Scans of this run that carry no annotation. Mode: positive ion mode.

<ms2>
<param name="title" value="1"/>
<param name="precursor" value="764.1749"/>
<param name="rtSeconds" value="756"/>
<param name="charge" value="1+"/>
<productMz>91.0579 167.0555 223.0635 225.0427 281.0504 285.0090 299.0619 344.9765 355.0700 356.0696 357.0686 359.0280 415.0365 418.9942</productMz>
<ab>74 23 51 49 17 52 100 35 77 19 32 39 43 29</ab>
</ms2>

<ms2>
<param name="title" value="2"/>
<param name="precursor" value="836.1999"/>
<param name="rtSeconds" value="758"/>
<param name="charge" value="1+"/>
<productMz>91.0578 149.0449 167.0553 223.0637 225.0429 239.0950 285.0093 299.0614 301.0587 355.0697 356.0707 357.0684 359.0278 418.9949</productMz>
<ab>100 23 37 23 25 24 55 62 17 89 15 30 26 39</ab>
</ms2>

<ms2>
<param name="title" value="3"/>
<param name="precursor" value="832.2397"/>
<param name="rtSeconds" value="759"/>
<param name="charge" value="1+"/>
<productMz>91.0578 149.0451 167.0554 221.0838 225.0427 239.0947 281.0511 285.0096 299.0613 344.9768 355.0698 359.0283 373.0791 415.0356</productMz>
<ab>64 20 36 18 19 49 10 38 86 11 100 28 13 10</ab>
</ms2>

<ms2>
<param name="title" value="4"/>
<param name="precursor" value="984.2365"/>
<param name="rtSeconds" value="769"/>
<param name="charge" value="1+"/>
<productMz>91.0579 149.0450 167.0554 223.0642 225.0426 239.0953 285.0098 299.0616 344.9762 355.0706 359.0288 415.0359 418.9954 475.0052</productMz>
<ab>100 44 65 19 24 22 34 61 35 57 50 26 44 21</ab>
</ms2>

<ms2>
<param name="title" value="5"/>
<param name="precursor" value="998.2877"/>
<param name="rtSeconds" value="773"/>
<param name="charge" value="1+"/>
<productMz>91.0579 149.0451 167.0554 223.0640 225.0427 268.9785 285.0095 299.0616 303.0200 355.0699 359.0284 371.1010 373.0802 429.0877</productMz>
<ab>66 14 20 12 22 15 57 73 14 100 73 21 15 27</ab>
</ms2>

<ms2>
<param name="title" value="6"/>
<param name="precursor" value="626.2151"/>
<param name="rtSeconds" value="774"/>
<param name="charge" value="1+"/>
<productMz>91.0579 167.0553 223.0637 225.0428 227.0224 268.9788 281.0509 285.0096 299.0616 355.0699 359.0285 371.1009 373.0797 429.0884</productMz>
<ab>70 14 44 45 10 17 11 66 72 100 40 23 12 11</ab>
</ms2>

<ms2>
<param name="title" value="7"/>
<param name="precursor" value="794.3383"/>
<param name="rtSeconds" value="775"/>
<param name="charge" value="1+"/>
<productMz>152.0620 153.0698 167.0854 268.9788 288.9684 345.0097 363.0197 387.0553 405.0098 421.0409 423.0198 439.0514 441.0309 463.0877</productMz>
<ab>37 62 19 28 12 37 17 12 49 100 55 18 25 63</ab>
</ms2>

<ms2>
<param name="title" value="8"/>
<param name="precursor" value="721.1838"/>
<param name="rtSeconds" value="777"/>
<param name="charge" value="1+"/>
<productMz>78.9125 85.0186 91.0579 225.0609 235.0380 238.0806 239.0773 301.0595 357.0706 361.0252 362.0273 369.3633 721.1834</productMz>
<ab>6 4 20 7 5 6 14 5 7 8 9 8 100</ab>
</ms2>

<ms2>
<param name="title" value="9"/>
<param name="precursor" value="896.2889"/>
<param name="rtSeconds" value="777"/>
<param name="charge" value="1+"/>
<productMz>91.0579 149.0451 167.0559 225.0434 227.0551 239.0951 245.0658 269.1022 285.0085 299.0621 299.0958 355.0694 359.0278 429.0891</productMz>
<ab>39 15 28 19 20 20 100 43 16 84 22 36 35 23</ab>
</ms2>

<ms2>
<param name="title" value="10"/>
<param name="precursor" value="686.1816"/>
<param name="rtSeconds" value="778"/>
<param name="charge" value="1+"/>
<productMz>91.0578 223.0637 225.0430 227.0227 281.0512 283.0306 285.0096 297.0829 299.0616 355.0700 359.0287 371.1001 373.0808 429.0901</productMz>
<ab>29 45 35 10 11 10 25 12 100 97 15 12 12 13</ab>
</ms2>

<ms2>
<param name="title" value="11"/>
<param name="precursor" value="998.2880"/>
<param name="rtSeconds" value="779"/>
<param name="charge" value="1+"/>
<productMz>91.0579 149.0448 167.0554 223.0636 225.0428 268.9782 285.0096 299.0616 303.0204 355.0699 359.0282 371.1010 373.0801 429.0886</productMz>
<ab>67 16 22 14 22 17 59 70 11 100 74 21 12 25</ab>
</ms2>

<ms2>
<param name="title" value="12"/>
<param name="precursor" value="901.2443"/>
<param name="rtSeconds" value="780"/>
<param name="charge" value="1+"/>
<productMz>91.0581 149.0450 167.0559 225.0430 299.0624 299.0940 300.0624 300.0945 301.0595 301.0910 302.0604 302.0937 361.0247 901.2455</productMz>
<ab>24 7 10 11 16 8 15 9 33 7 20 8 15 100</ab>
</ms2>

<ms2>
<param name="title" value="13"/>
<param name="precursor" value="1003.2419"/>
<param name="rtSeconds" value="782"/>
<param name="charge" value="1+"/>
<productMz>91.0579 287.0065 299.0616 300.0621 301.0607 355.0704 356.0699 357.0688 358.0694 359.0286 360.0297 361.0255 362.0245 1003.2461</productMz>
<ab>46 14 20 16 15 20 18 36 18 13 15 24 13 100</ab>
</ms2>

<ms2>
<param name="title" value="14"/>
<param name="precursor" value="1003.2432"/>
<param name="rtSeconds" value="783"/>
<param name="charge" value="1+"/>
<productMz>90.9771 91.0578 91.9537 158.9639 216.9226 226.8686 226.9514 231.0560 362.9259 384.0517 470.2158 560.7567 854.4924 1003.2427</productMz>
<ab>92 5 7 77 14 6 100 5 10 6 6 7 6 49</ab>
</ms2>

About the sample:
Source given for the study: environmental samples
Mass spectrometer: Q Exactive
Preparation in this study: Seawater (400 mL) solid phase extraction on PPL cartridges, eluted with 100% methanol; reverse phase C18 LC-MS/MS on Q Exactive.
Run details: setting: nearshore; depth (m): 11; material: seawater dissolved organic matter; extract: solid phase extraction (PPL), methanol elution; method: C18 reverse phase, Q Exactive
Project: DOM samples from Aruba 2019
Tags: dissolved organic matter
